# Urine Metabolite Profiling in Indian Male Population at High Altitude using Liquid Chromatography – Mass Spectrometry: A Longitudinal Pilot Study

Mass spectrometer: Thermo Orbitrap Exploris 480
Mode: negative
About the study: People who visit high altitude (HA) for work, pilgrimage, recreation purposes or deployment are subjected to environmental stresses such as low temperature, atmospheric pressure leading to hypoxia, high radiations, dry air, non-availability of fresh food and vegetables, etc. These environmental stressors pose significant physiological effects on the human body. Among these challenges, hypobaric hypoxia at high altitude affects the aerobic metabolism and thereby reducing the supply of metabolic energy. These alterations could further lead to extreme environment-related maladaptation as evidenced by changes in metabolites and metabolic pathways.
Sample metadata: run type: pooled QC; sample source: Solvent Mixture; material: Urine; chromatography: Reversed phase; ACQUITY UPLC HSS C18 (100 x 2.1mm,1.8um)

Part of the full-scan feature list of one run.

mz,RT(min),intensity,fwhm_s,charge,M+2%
602.8808,0.64,2.1e6,4,-,-
119.0348,0.64,1.8e6,7,-,-
130.9833,0.65,1.0e7,6,1,13
418.8932,0.65,3.5e6,5,-,-
146.9608,0.65,3.0e6,6,-,-
304.9130,0.65,2.1e6,5,-,-
587.9043,0.65,2.0e6,4,-,-
174.9555,0.67,1.3e7,6,-,-
114.9885,0.67,7.7e6,6,1,18
159.9788,0.67,4.8e6,6,1,-
584.8827,0.67,2.7e6,3,-,-
540.9100,0.67,2.2e6,3,-,-
568.9054,0.67,2.1e6,3,-,-
276.9530,0.67,1.9e6,5,-,-
238.9001,0.72,1.2e7,3,-,-
216.9182,0.72,1.1e7,3,-,-
164.9470,0.72,7.7e6,3,-,-
260.8819,0.72,5.1e6,3,-,-
164.9565,0.72,4.0e6,3,-,-
176.9001,0.74,3.1e6,5,-,-
296.8588,0.74,2.9e6,4,-,-
312.8327,0.74,2.1e6,4,-,-
156.9154,0.74,1.7e6,4,-,-
154.0618,0.77,9.3e6,6,1,-
234.8681,0.77,2.7e6,4,-,-
108.9018,0.77,2.2e6,4,-,-
187.0373,0.79,1.0e7,5,1,28
217.0477,0.79,9.8e6,5,-,-
154.9278,0.79,8.6e6,6,-,-
219.0447,0.79,3.8e6,5,-,-
156.9248,0.79,3.1e6,4,-,-
121.9438,0.79,2.1e6,4,-,-
256.0585,0.80,1.4e7,5,1,38
136.0329,0.80,8.4e6,6,1,-
245.0425,0.80,5.5e6,6,-,-
216.9276,0.80,5.5e6,6,-,-
181.0711,0.80,4.2e6,6,-,-
145.0615,0.80,3.4e6,6,-,-
279.0519,0.80,2.6e6,4,-,-
323.0781,0.80,2.5e6,4,-,-
293.0675,0.80,2.4e6,5,-,-
124.0072,0.80,2.4e6,7,-,-
336.8863,0.80,2.4e6,4,-,-
336.8768,0.80,2.4e6,4,-,-
275.0530,0.80,2.3e6,5,-,-
177.0398,0.82,1.0e7,8,1,-
132.0299,0.82,9.8e6,6,-,-
110.0358,0.82,9.4e6,4,-,-
131.0346,0.82,8.7e6,3,-,-
191.0554,0.82,8.2e6,5,-,-
308.0977,0.82,7.3e6,6,1,-
193.0347,0.82,7.2e6,5,1,-
347.0737,0.82,6.0e6,5,1,39
196.0537,0.82,5.6e6,5,1,-
185.0216,0.82,5.5e6,6,-,-
236.0226,0.82,5.4e6,4,-,-
269.0536,0.82,5.3e6,5,-,-
404.1031,0.82,5.0e6,4,-,-
157.0362,0.82,4.7e6,5,-,-
209.0295,0.82,4.6e6,5,-,-
289.0686,0.82,4.4e6,5,-,-
211.0274,0.82,4.3e6,4,-,-
114.0195,0.82,4.0e6,9,-,-
176.0381,0.82,3.9e6,7,-,-
233.0770,0.82,3.6e6,5,-,-
251.0511,0.82,3.5e6,4,-,-
166.0432,0.82,3.4e6,5,-,-
105.0192,0.82,3.3e6,7,-,-
314.9042,0.82,3.2e6,5,-,-
113.0242,0.82,3.0e6,9,-,-
189.0874,0.82,2.9e6,4,-,-
132.9460,0.82,2.8e6,8,-,-
396.1131,0.82,2.7e6,6,-,-
287.0511,0.82,2.6e6,9,-,-
326.0637,0.82,2.2e6,5,-,-
108.0201,0.82,1.8e6,3,-,-
236.0767,0.82,1.8e6,4,-,-
291.0656,0.82,1.7e6,5,-,-
300.0384,0.84,1.1e7,9,1,-
194.9458,0.84,1.0e7,5,-,-
290.0871,0.84,9.4e6,5,1,-
439.0842,0.84,9.2e6,5,1,-
147.0295,0.84,8.8e6,10,1,-
176.9353,0.84,8.0e6,4,-,-
258.0741,0.84,7.6e6,5,-,-
132.9962,0.84,7.3e6,5,-,-
196.0720,0.84,5.2e6,4,-,-
185.0561,0.84,5.0e6,4,-,-
361.0894,0.84,4.8e6,8,-,-
259.0926,0.84,3.5e6,4,-,-
260.0711,0.84,3.1e6,4,-,-
203.1030,0.84,3.0e6,4,-,-
203.0666,0.84,2.8e6,4,-,-
267.0712,0.84,2.5e6,5,-,-
314.8949,0.84,2.5e6,5,-,-
357.0690,0.84,2.4e6,4,-,-
213.0164,0.84,2.3e6,6,-,-
222.0975,0.84,2.1e6,6,-,-
261.0716,0.84,2.1e6,4,-,-
186.0514,0.84,2.1e6,4,-,-
331.9836,0.84,2.0e6,4,-,-
190.0352,0.84,1.9e6,6,-,-
309.0817,0.84,1.9e6,5,-,-
388.0631,0.84,1.8e6,5,-,-
220.0818,0.84,1.7e6,6,-,-
129.0190,0.85,1.3e7,7,-,-
227.1029,0.85,9.8e6,4,-,-
199.0372,0.85,7.6e6,8,-,-
293.0536,0.85,6.9e6,4,-,-
239.9997,0.85,6.7e6,4,-,-
161.0450,0.85,5.9e6,14,-,-
216.9181,0.85,4.8e6,12,-,-
439.0747,0.85,4.7e6,7,1,-
194.9363,0.85,4.6e6,11,-,-
226.9956,0.85,3.8e6,4,-,-
193.0711,0.85,3.5e6,5,-,-
165.0762,0.85,3.4e6,13,-,-
174.0878,0.85,3.0e6,4,-,-
295.0506,0.85,2.6e6,3,-,-
190.0172,0.85,2.4e6,4,-,-
183.0060,0.85,2.4e6,6,-,-
363.0865,0.85,2.0e6,7,-,-
172.0245,0.85,1.8e6,5,-,-
351.0556,0.87,1.4e7,5,1,-
163.0243,0.87,9.1e6,7,1,-
133.0139,0.87,7.9e6,4,-,-
117.0191,0.87,6.7e6,10,-,-
163.0605,0.87,4.1e6,3,-,-
355.0439,0.87,3.2e6,5,-,-
339.0919,0.87,2.4e6,6,-,-
201.0342,0.87,2.3e6,7,-,-
175.0128,0.87,2.1e6,5,-,-
152.9954,0.87,1.7e6,8,-,-
310.9680,0.89,1.1e7,4,-,-
146.0454,0.89,5.7e6,10,-,-
539.1365,0.89,4.4e6,8,1,24
423.0801,0.89,3.1e6,5,-,-
197.0215,0.89,3.0e6,6,-,-
336.8671,0.89,2.7e6,6,-,-
406.0647,0.89,2.6e6,6,-,-
202.0349,0.89,2.2e6,6,-,-
314.8853,0.89,2.1e6,7,-,-
172.0722,0.89,2.0e6,5,-,-
112.0402,0.89,1.9e6,7,-,-
263.9787,0.89,1.9e6,4,-,-
189.0035,0.89,1.9e6,10,-,-
632.2024,0.89,1.7e6,8,-,-
601.1267,0.90,1.4e7,5,1,-
126.9047,0.90,1.1e7,6,-,-
336.8577,0.90,7.0e6,5,-,-
115.0035,0.90,6.9e6,8,-,-
388.0542,0.90,6.7e6,5,1,-
232.8825,0.90,6.4e6,7,-,-
138.9703,0.90,5.2e6,5,-,-
272.9912,0.90,5.0e6,5,-,-
232.0931,0.90,4.9e6,6,-,-
206.9598,0.90,4.1e6,5,-,-
139.0067,0.90,3.9e6,4,-,-
673.2289,0.90,3.8e6,7,1,-
168.9806,0.90,3.8e6,6,-,-
218.9044,0.90,3.8e6,6,-,-
103.0035,0.90,3.3e6,5,-,-
243.0171,0.90,3.3e6,9,-,-
352.8314,0.90,3.0e6,3,-,-
330.0602,0.90,2.7e6,3,-,-
771.1945,0.90,2.2e6,4,-,-
281.0261,0.90,2.1e6,6,-,-
234.0069,0.90,2.1e6,11,-,-
112.9370,0.90,1.8e6,5,-,-
441.0189,0.90,1.8e6,4,-,-
190.0173,0.92,1.3e7,5,-,-
112.0514,0.92,9.1e6,14,-,-
252.0175,0.92,7.1e6,5,-,-
110.9578,0.92,6.2e6,4,-,-
196.9226,0.92,5.2e6,6,-,-
155.0094,0.92,5.1e6,5,-,-
136.9911,0.92,4.6e6,4,-,-
238.9833,0.92,4.2e6,6,-,-
111.0198,0.92,4.0e6,7,-,-
700.1950,0.92,3.9e6,4,-,-
314.8760,0.92,3.8e6,6,-,-
270.9755,0.92,2.3e6,4,-,-
167.0013,0.92,2.2e6,4,-,-
207.0503,0.92,2.1e6,11,-,-
207.0139,0.92,1.9e6,10,-,-
367.0261,0.93,9.1e6,5,-,-
127.0034,0.93,6.3e6,5,-,-
411.0483,0.93,4.3e6,6,-,-
188.0557,0.93,4.2e6,3,-,-
763.1791,0.93,4.0e6,6,1,-
292.9574,0.93,1.8e6,4,-,-
153.0301,0.95,1.3e7,3,-,-
187.0718,0.95,1.3e7,4,-,-
267.1089,0.95,8.9e6,6,1,-
363.0102,0.95,6.6e6,5,-,-
365.0759,0.95,5.6e6,6,-,-
158.0453,0.95,5.5e6,6,-,-
155.0013,0.95,3.5e6,5,-,-
208.9753,0.95,3.2e6,5,-,-
183.0405,0.95,2.7e6,5,-,-
262.0381,0.95,2.5e6,4,-,-
359.0389,0.95,2.1e6,8,-,-
248.0225,0.95,1.8e6,6,-,-
101.0243,0.97,1.4e7,7,1,-
281.0536,0.97,1.2e7,4,1,41
245.0769,0.97,1.2e7,5,-,-
124.0071,0.97,7.9e6,6,-,-
341.0376,0.97,6.0e6,5,-,-
152.9859,0.97,5.3e6,9,-,-
487.1301,0.97,4.9e6,4,-,-
343.0439,0.97,2.9e6,4,-,-
139.0145,0.97,2.8e6,6,-,-
187.1081,0.97,2.7e6,7,-,-
291.0824,0.97,2.7e6,5,-,-
254.0331,0.97,2.5e6,7,-,-
261.0718,0.97,2.3e6,5,-,-
340.0114,0.97,2.0e6,6,-,-
313.0814,0.97,2.0e6,5,-,-
197.0674,0.98,1.0e7,6,-,-
126.0306,0.98,9.1e6,9,-,-
151.0608,0.98,8.6e6,18,-,-
122.0244,0.98,8.2e6,3,-,-
175.0718,0.98,4.6e6,5,-,-
201.1238,0.98,3.2e6,5,-,-
343.9714,0.98,2.8e6,6,-,-
175.0435,0.98,2.7e6,6,-,-
474.9829,0.98,2.1e6,4,-,-
321.9897,0.98,2.1e6,4,-,-
235.0385,1.00,6.9e6,5,-,-
453.0011,1.00,4.7e6,5,1,-
430.9167,1.00,2.5e6,3,-,-
288.9861,1.01,1.2e7,4,-,-
147.0294,1.01,1.1e7,4,-,-
383.0453,1.01,2.5e6,4,-,-
398.0419,1.01,2.4e6,4,-,-
436.9982,1.01,2.3e6,5,-,-
326.9418,1.01,2.2e6,5,-,-
130.9983,1.03,8.5e6,5,-,-
220.9754,1.03,5.0e6,5,-,-
392.0503,1.03,4.3e6,3,-,-
586.1606,1.03,3.8e6,4,-,-
421.0010,1.03,3.5e6,4,-,-
478.9955,1.03,3.1e6,4,-,-
226.3875,1.03,2.4e6,21,-,-
137.0353,1.03,2.4e6,10,-,-
226.3900,1.05,4.0e6,7,-,-
124.9911,1.05,3.8e6,6,-,-
601.0423,1.05,2.5e6,4,-,-
433.0150,1.06,9.6e6,5,-,-
503.0758,1.06,5.7e6,4,-,-
381.0285,1.06,5.4e6,6,-,-
289.0667,1.06,4.8e6,7,-,-
160.0610,1.06,4.7e6,3,-,-
236.9702,1.06,3.7e6,5,-,-
433.0246,1.06,3.1e6,5,-,-
271.0562,1.06,3.0e6,12,-,-
623.0245,1.06,2.9e6,5,-,-
457.0945,1.06,2.6e6,6,-,-
191.0090,1.06,2.3e6,4,-,-
203.9964,1.08,5.2e6,5,-,-
124.0150,1.08,5.0e6,6,-,-
168.0175,1.08,4.7e6,6,-,-
336.0454,1.08,3.7e6,5,-,-
165.0049,1.08,3.2e6,4,-,-
120.9963,1.08,3.2e6,5,-,-
174.0402,1.10,1.5e7,5,-,-
286.9694,1.10,8.4e6,4,-,-
182.9962,1.10,6.1e6,5,-,-
357.0299,1.10,5.0e6,4,-,-
173.0561,1.10,4.7e6,10,-,-
248.0225,1.10,3.5e6,6,-,-
467.0894,1.10,2.6e6,5,-,-
384.9364,1.10,2.0e6,8,-,-
225.0066,1.10,1.8e6,5,-,-
115.0398,1.10,1.8e6,17,-,-
202.0713,1.10,1.7e6,5,-,-
224.9702,1.11,6.8e6,4,-,-
177.0399,1.11,5.0e6,7,-,-
142.0506,1.11,3.8e6,7,-,-
442.0757,1.11,3.7e6,4,-,-
135.0309,1.11,3.6e6,4,-,-
204.0870,1.11,3.4e6,6,-,-
344.1086,1.11,3.3e6,4,-,-
217.0346,1.11,3.2e6,4,-,-
339.0313,1.11,2.5e6,6,-,-
217.0822,1.11,2.1e6,5,-,-
204.0328,1.11,2.1e6,7,-,-
188.1034,1.11,2.0e6,4,-,-
256.0930,1.11,2.0e6,5,-,-
276.0537,1.11,1.9e6,4,-,-
138.0193,1.13,1.2e7,4,-,-
216.9086,1.13,1.0e7,6,-,-
116.0351,1.13,8.3e6,4,-,-
166.0141,1.13,7.0e6,6,-,-
122.0245,1.13,6.1e6,6,-,-
159.0293,1.13,5.3e6,8,-,-
278.0871,1.13,4.9e6,5,-,-
317.0503,1.13,3.2e6,8,-,-
204.0505,1.13,3.1e6,4,-,-
300.0826,1.13,2.8e6,5,-,-
384.0373,1.13,2.4e6,5,-,-
241.0014,1.13,2.1e6,11,-,-
337.0765,1.13,2.0e6,12,-,-
263.1027,1.13,1.9e6,86,-,-
156.0297,1.13,1.7e6,10,-,-
180.0330,1.14,1.5e7,4,1,-
188.0017,1.14,1.5e7,4,-,-
194.9267,1.14,1.0e7,12,-,-
323.0431,1.14,5.9e6,4,-,-
310.9680,1.16,1.6e7,8,1,5
424.0474,1.16,1.2e7,6,1,9
350.1078,1.16,2.8e6,7,-,-
522.0142,1.16,2.2e6,5,-,-
220.9866,1.18,7.8e6,5,-,-
288.9861,1.18,6.9e6,7,-,-
387.0336,1.18,3.2e6,7,-,-
421.0011,1.18,3.1e6,7,-,-
191.0110,1.18,2.7e6,5,-,-
448.0749,1.18,2.0e6,6,-,-
188.0558,1.19,9.7e6,5,-,-
173.0924,1.19,3.3e6,5,-,-
127.0146,1.19,2.3e6,34,-,-
293.0326,1.21,1.3e7,5,-,-
115.0034,1.21,1.2e7,5,-,-
240.0505,1.21,9.7e6,5,1,-
440.0099,1.21,5.5e6,5,-,-
534.0693,1.21,5.0e6,5,-,-
102.0559,1.21,3.0e6,6,-,-
497.0999,1.21,1.8e6,5,-,-
238.0382,1.23,6.6e6,7,-,-
130.0506,1.23,5.7e6,6,-,-
472.0795,1.23,5.5e6,4,1,-
220.9753,1.23,4.8e6,5,-,-
210.0433,1.23,4.3e6,5,-,-
190.9651,1.23,3.2e6,5,-,-
178.9650,1.23,3.0e6,4,-,-
145.0614,1.23,2.7e6,6,-,-
342.0429,1.23,2.3e6,5,-,-
374.1125,1.23,2.3e6,5,-,-
268.9963,1.24,1.5e7,4,1,-
216.0982,1.24,8.7e6,7,1,-
285.0717,1.24,6.2e6,5,-,-
173.0813,1.24,3.4e6,12,-,-
192.9804,1.24,3.1e6,5,-,-
265.0555,1.24,2.4e6,3,-,-
517.0598,1.24,2.2e6,6,-,-
351.0377,1.24,2.1e6,5,-,-
236.9701,1.24,2.0e6,7,-,-
164.0381,1.24,1.9e6,5,-,-
303.0823,1.26,9.3e6,6,1,-
401.0493,1.26,9.2e6,5,1,-
171.0404,1.26,6.6e6,4,1,-
419.0928,1.26,2.9e6,5,-,-
223.0273,1.26,2.5e6,4,-,-
172.0609,1.26,2.2e6,7,-,-
134.0608,1.26,2.1e6,53,-,-
422.0748,1.26,2.0e6,6,-,-
188.0558,1.27,1.0e7,4,1,-
258.0610,1.27,7.0e6,8,-,-
206.9598,1.27,3.5e6,5,-,-
236.0781,1.27,2.4e6,4,-,-
133.0503,1.29,1.0e7,7,-,-
279.0712,1.29,7.3e6,6,1,-
292.9575,1.29,4.1e6,6,-,-
180.0521,1.29,3.7e6,5,-,-
418.1089,1.31,1.1e7,6,-,-
516.0756,1.31,5.6e6,6,1,-
369.0061,1.31,5.5e6,7,1,-
127.0511,1.31,2.8e6,7,-,-
173.0045,1.31,2.1e6,6,-,-
173.0036,1.31,1.9e6,9,-,-
151.0607,1.32,5.0e6,15,-,-
159.0657,1.32,3.1e6,11,-,-
130.0223,1.34,1.3e7,8,1,-
359.0970,1.34,7.6e6,10,1,-
506.1245,1.34,5.3e6,5,1,-
175.0128,1.34,3.6e6,11,-,-
430.0757,1.34,2.7e6,5,-,-
354.0269,1.34,2.5e6,4,-,-
411.0587,1.35,1.2e7,5,1,-
130.0223,1.35,1.2e7,11,1,-
270.9755,1.35,2.0e6,7,-,-
248.0224,1.35,1.8e6,6,-,-
470.0414,1.37,7.0e6,5,-,-
174.0764,1.37,6.0e6,4,-,-
480.0581,1.37,5.6e6,5,1,-
344.0101,1.37,3.9e6,5,-,-
567.1117,1.37,2.5e6,4,-,-
418.9886,1.37,2.3e6,5,-,-
342.9397,1.37,2.3e6,7,-,-
220.9753,1.37,2.2e6,5,-,-
173.0131,1.37,1.8e6,11,-,-
420.0591,1.37,1.8e6,5,-,-
544.0594,1.39,9.3e6,5,1,-
320.9580,1.39,4.3e6,7,-,-
263.0081,1.39,2.6e6,7,-,-
527.0804,1.39,2.0e6,7,-,-
419.0316,1.39,1.8e6,6,-,-
702.1166,1.40,2.1e6,5,-,-
555.0640,1.40,2.1e6,6,-,-
